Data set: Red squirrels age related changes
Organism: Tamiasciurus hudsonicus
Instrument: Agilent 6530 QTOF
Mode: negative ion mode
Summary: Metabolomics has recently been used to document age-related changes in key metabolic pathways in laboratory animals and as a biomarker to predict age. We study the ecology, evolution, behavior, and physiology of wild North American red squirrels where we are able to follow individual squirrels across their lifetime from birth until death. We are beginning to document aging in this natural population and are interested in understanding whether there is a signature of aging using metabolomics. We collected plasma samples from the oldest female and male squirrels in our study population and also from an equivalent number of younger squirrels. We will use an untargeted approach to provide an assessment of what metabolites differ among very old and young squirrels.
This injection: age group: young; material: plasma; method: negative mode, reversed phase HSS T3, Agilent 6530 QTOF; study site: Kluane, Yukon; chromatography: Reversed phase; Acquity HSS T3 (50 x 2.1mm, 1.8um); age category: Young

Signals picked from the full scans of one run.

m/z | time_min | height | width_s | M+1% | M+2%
158.081 | 4.85 | 1.8e3 | 6 | - | -
254.929 | 4.86 | 2.1e3 | 7 | - | -
256.930 | 4.86 | 1.5e3 | 9 | - | -
281.100 | 4.86 | 7.0e3 | 7 | 14 | -
259.011 | 4.86 | 2.6e3 | 10 | - | -
189.011 | 4.86 | 1.9e3 | 11 | - | -
151.040 | 4.86 | 1.6e3 | 7 | - | -
313.093 | 4.87 | 8.4e3 | 6 | 18 | -
187.014 | 4.87 | 5.2e3 | 12 | - | -
289.897 | 4.88 | 3.5e3 | 8 | - | -
291.894 | 4.88 | 2.9e3 | 7 | - | -
164.836 | 4.89 | 2.9e3 | 15 | - | -
157.050 | 4.89 | 2.2e3 | 8 | - | -
308.113 | 4.90 | 3.1e3 | 7 | 27 | -
113.060 | 4.90 | 1.7e3 | 10 | - | -
330.096 | 4.91 | 8.6e3 | 7 | - | -
259.816 | 4.91 | 1.6e3 | 10 | - | -
197.808 | 4.91 | 1.6e3 | 7 | - | -
357.109 | 4.92 | 6.4e3 | 5 | 29 | 9
214.027 | 4.92 | 5.5e3 | 7 | 23 | 41
379.092 | 4.92 | 5.1e3 | 6 | 23 | 9
255.822 | 4.92 | 4.3e3 | 12 | - | -
246.038 | 4.93 | 9.7e3 | 8 | 13 | -
338.893 | 4.93 | 4.1e3 | 6 | 14 | 79
134.061 | 4.93 | 2.7e3 | 8 | - | -
557.260 | 4.93 | 2.1e3 | 4 | 30 | -
189.076 | 4.93 | 2.0e3 | 6 | - | -
165.021 | 4.93 | 1.6e3 | 8 | - | -
331.098 | 4.93 | 1.6e3 | 7 | 25 | -
236.009 | 4.94 | 5.8e3 | 8 | 12 | 36
303.923 | 4.94 | 1.9e3 | 7 | - | -
369.083 | 5.02 | 4.5e3 | 5 | 25 | -
323.135 | 5.05 | 1.9e3 | 5 | - | -
121.029 | 5.06 | 6.2e3 | 5 | 10 | -
151.040 | 5.09 | 5.8e3 | 5 | - | -
315.101 | 5.17 | 2.0e3 | 6 | - | -
355.067 | 5.19 | 2.0e3 | 5 | 18 | -
273.007 | 5.20 | 9.5e3 | 17 | 14 | -
257.072 | 5.27 | 1.8e3 | 5 | - | -
131.071 | 5.31 | 1.7e3 | 5 | - | -
164.928 | 5.31 | 1.5e3 | 55 | - | -
252.087 | 5.31 | 1.5e3 | 6 | - | -
215.033 | 5.31 | 1.5e3 | 28 | - | -
263.105 | 5.34 | 4.2e3 | 4 | - | -
261.103 | 5.36 | 7.1e3 | 4 | 14 | 61
259.109 | 5.36 | 6.3e3 | 5 | 25 | -
230.103 | 5.44 | 1.6e3 | 4 | - | -
194.996 | 5.46 | 1.0e4 | 5 | 6 | -
263.902 | 5.46 | 2.3e3 | 7 | - | -
222.014 | 5.46 | 1.6e3 | 10 | - | -
202.076 | 5.46 | 1.5e3 | 5 | - | -
297.064 | 5.47 | 8.5e3 | 4 | 18 | -
201.076 | 5.47 | 6.4e3 | 6 | - | -
119.036 | 5.47 | 4.5e3 | 269 | - | -
262.910 | 5.47 | 4.1e3 | 6 | - | -
266.996 | 5.47 | 3.2e3 | 6 | - | -
261.903 | 5.47 | 3.1e3 | 7 | - | -
264.907 | 5.47 | 2.4e3 | 6 | - | -
359.035 | 5.47 | 2.0e3 | 4 | - | -
256.966 | 5.47 | 1.5e3 | 5 | - | -
131.071 | 5.47 | 6.6e3 | 5 | - | -
203.092 | 5.53 | 6.8e3 | 7 | - | -
163.040 | 5.53 | 2.8e3 | 11 | - | -
375.129 | 5.60 | 1.8e3 | 7 | - | -
220.061 | 5.62 | 2.1e3 | 8 | - | -
238.016 | 5.62 | 1.5e3 | 6 | - | -
248.100 | 5.63 | 2.3e3 | 4 | - | -
59.015 | 5.65 | 3.8e3 | 5 | - | -
199.058 | 5.66 | 6.9e3 | 5 | 9 | -
189.030 | 5.66 | 2.5e3 | 5 | - | -
159.066 | 5.67 | 2.8e3 | 7 | - | -
563.234 | 5.67 | 2.2e3 | 4 | 29 | -
545.149 | 5.67 | 1.8e3 | 5 | 27 | -
477.162 | 5.67 | 7.7e3 | 5 | - | -
121.029 | 5.71 | 1.5e3 | 12 | - | -
547.167 | 5.72 | 3.5e3 | 8 | 27 | -
164.836 | 5.74 | 2.6e3 | 16 | - | -
265.075 | 5.74 | 2.1e3 | 6 | - | -
162.839 | 5.75 | 8.6e3 | 15 | - | -
257.819 | 5.75 | 3.5e3 | 8 | - | -
228.043 | 5.76 | 9.2e3 | 6 | 12 | 37
250.025 | 5.77 | 7.6e3 | 7 | 15 | 35
407.123 | 5.77 | 6.3e3 | 4 | 23 | -
74.025 | 5.77 | 6.1e3 | 6 | - | -
255.822 | 5.77 | 3.6e3 | 9 | - | -
352.908 | 5.77 | 3.1e3 | 5 | - | -
354.905 | 5.77 | 2.6e3 | 4 | 22 | 44
328.042 | 5.77 | 2.0e3 | 7 | - | -
261.060 | 5.78 | 2.0e3 | 3 | - | -
322.024 | 5.78 | 2.0e3 | 6 | - | -
443.192 | 5.78 | 1.6e3 | 7 | 35 | -
160.842 | 5.79 | 8.7e3 | 15 | - | -
163.042 | 5.79 | 2.1e3 | 8 | - | -
151.040 | 5.81 | 2.5e3 | 5 | - | -
251.074 | 5.86 | 2.1e3 | 8 | - | -
375.130 | 5.86 | 2.0e3 | 7 | 21 | -
181.048 | 5.87 | 3.9e3 | 11 | - | -
161.049 | 5.87 | 1.8e3 | 5 | - | -
233.007 | 5.90 | 3.3e3 | 6 | - | -
121.029 | 5.90 | 2.5e3 | 5 | - | -
172.040 | 5.91 | 1.5e3 | 5 | - | -
188.092 | 5.94 | 4.2e3 | 7 | - | -
188.038 | 5.97 | 1.8e3 | 6 | - | -
189.109 | 5.97 | 1.6e3 | 6 | - | -
175.097 | 5.99 | 3.8e3 | 5 | 9 | -
103.040 | 5.99 | 2.0e3 | 6 | - | -
161.045 | 6.01 | 2.0e3 | 168 | - | -
295.046 | 6.02 | 1.6e3 | 23 | - | -
170.082 | 6.12 | 1.8e3 | 6 | - | -
164.927 | 6.12 | 1.6e3 | 41 | - | -
197.044 | 6.13 | 1.7e3 | 2 | - | -
316.097 | 6.26 | 2.4e3 | 5 | - | -
189.030 | 6.31 | 2.5e3 | 6 | - | -
199.058 | 6.32 | 3.8e3 | 7 | - | -
265.074 | 6.33 | 1.8e3 | 7 | - | -
220.061 | 6.33 | 1.8e3 | 5 | - | -
140.986 | 6.34 | 3.5e3 | 225 | - | -
145.086 | 6.41 | 3.5e3 | 5 | 12 | -
135.045 | 6.43 | 8.6e3 | 5 | 9 | -
299.071 | 6.43 | 3.8e3 | 5 | 17 | -
267.054 | 6.44 | 2.2e3 | 5 | - | -
158.082 | 6.48 | 1.5e3 | 8 | - | -
397.107 | 6.50 | 3.5e3 | 5 | 25 | 33
429.117 | 6.50 | 2.0e3 | 6 | 36 | -
203.092 | 6.52 | 6.9e3 | 5 | 13 | -
199.058 | 6.55 | 4.8e3 | 7 | 16 | -
185.081 | 6.55 | 3.2e3 | 5 | - | -
191.026 | 6.55 | 1.5e3 | 8 | - | -
189.030 | 6.56 | 3.1e3 | 7 | - | -
249.087 | 6.60 | 3.3e3 | 5 | - | -
250.075 | 6.60 | 3.0e3 | 4 | - | -
59.015 | 6.66 | 2.1e3 | 5 | - | -
233.043 | 6.67 | 4.9e3 | 5 | - | -
223.015 | 6.67 | 3.0e3 | 6 | - | -
264.088 | 6.67 | 1.7e3 | 8 | - | -
257.817 | 6.72 | 1.6e3 | 10 | - | -
239.144 | 6.73 | 1.9e3 | 6 | - | -
190.928 | 6.73 | 1.7e3 | 115 | - | -
413.122 | 6.74 | 4.4e3 | 5 | 29 | -
283.133 | 6.75 | 6.2e3 | 5 | 23 | -
381.111 | 6.75 | 5.1e3 | 5 | 22 | 36
403.093 | 6.75 | 2.1e3 | 6 | 26 | 36
527.198 | 6.82 | 2.0e3 | 6 | - | -
241.119 | 6.82 | 4.4e3 | 6 | - | -
283.083 | 6.83 | 4.3e3 | 6 | 16 | -
192.066 | 6.87 | 1.7e3 | 4 | - | -
273.093 | 6.89 | 1.5e3 | 7 | - | -
172.097 | 6.97 | 3.5e3 | 6 | - | -
178.977 | 7.07 | 2.4e3 | 221 | - | -
207.009 | 7.08 | 2.1e3 | 6 | - | -
207.050 | 7.10 | 1.6e3 | 120 | - | -
167.035 | 7.13 | 3.6e3 | 9 | - | -
175.098 | 7.14 | 1.5e3 | 5 | - | -
207.051 | 7.16 | 1.6e3 | 4 | - | -
199.008 | 7.17 | 7.8e3 | 7 | 14 | -
413.173 | 7.17 | 2.3e3 | 3 | - | -
138.019 | 7.19 | 1.7e3 | 5 | - | -
143.071 | 7.21 | 3.0e3 | 9 | 13 | -
206.082 | 7.22 | 4.2e3 | 9 | - | -
233.043 | 7.24 | 3.4e3 | 6 | - | -
223.013 | 7.24 | 1.5e3 | 5 | - | -
211.061 | 7.25 | 5.7e3 | 5 | 13 | -
241.107 | 7.29 | 1.6e3 | 8 | - | -
167.036 | 7.30 | 1.9e3 | 10 | - | -
163.040 | 7.32 | 3.4e3 | 6 | - | -
134.865 | 7.37 | 2.0e3 | 295 | - | -
199.096 | 7.38 | 3.2e3 | 4 | - | -
164.927 | 7.42 | 1.6e3 | 112 | - | -
203.092 | 7.43 | 6.1e3 | 6 | - | -
245.139 | 7.43 | 1.9e3 | 5 | - | -
363.131 | 7.50 | 2.7e3 | 4 | 20 | -
413.122 | 7.55 | 5.9e3 | 5 | 24 | -
204.066 | 7.57 | 8.7e3 | 6 | 20 | -
403.093 | 7.57 | 2.5e3 | 4 | 27 | 40
199.097 | 7.62 | 2.1e3 | 6 | - | -
208.061 | 7.63 | 3.6e3 | 5 | - | -
165.032 | 7.65 | 1.1e4 | 7 | 12 | -
245.093 | 7.67 | 7.5e3 | 7 | 18 | -
174.956 | 7.67 | 6.0e3 | 188 | - | -
217.107 | 7.67 | 3.2e3 | 5 | 16 | -
222.989 | 7.67 | 1.8e3 | 7 | - | -
275.103 | 7.68 | 1.5e3 | 6 | - | -
337.150 | 7.69 | 3.2e3 | 5 | 19 | -
421.137 | 7.75 | 5.4e3 | 5 | 22 | -
375.133 | 7.75 | 3.3e3 | 5 | 28 | -
411.108 | 7.76 | 2.6e3 | 5 | 19 | 31
180.973 | 7.79 | 1.8e3 | 121 | - | -
145.043 | 7.81 | 7.3e3 | 5 | 12 | -
144.046 | 7.82 | 2.9e3 | 5 | - | -
435.152 | 7.83 | 1.5e3 | 4 | - | -
374.221 | 7.84 | 2.0e3 | 5 | 28 | 42
297.099 | 7.85 | 5.3e3 | 5 | 14 | -
207.836 | 7.85 | 2.3e3 | 111 | - | -
207.080 | 7.88 | 2.2e3 | 6 | - | -
469.115 | 7.88 | 1.6e3 | 5 | - | -
186.114 | 7.88 | 5.7e3 | 5 | - | -
279.054 | 7.88 | 1.8e3 | 3 | - | -
274.072 | 7.88 | 1.5e3 | 6 | - | -
215.093 | 7.90 | 2.1e3 | 6 | - | -
201.031 | 7.90 | 1.8e3 | 9 | - | -
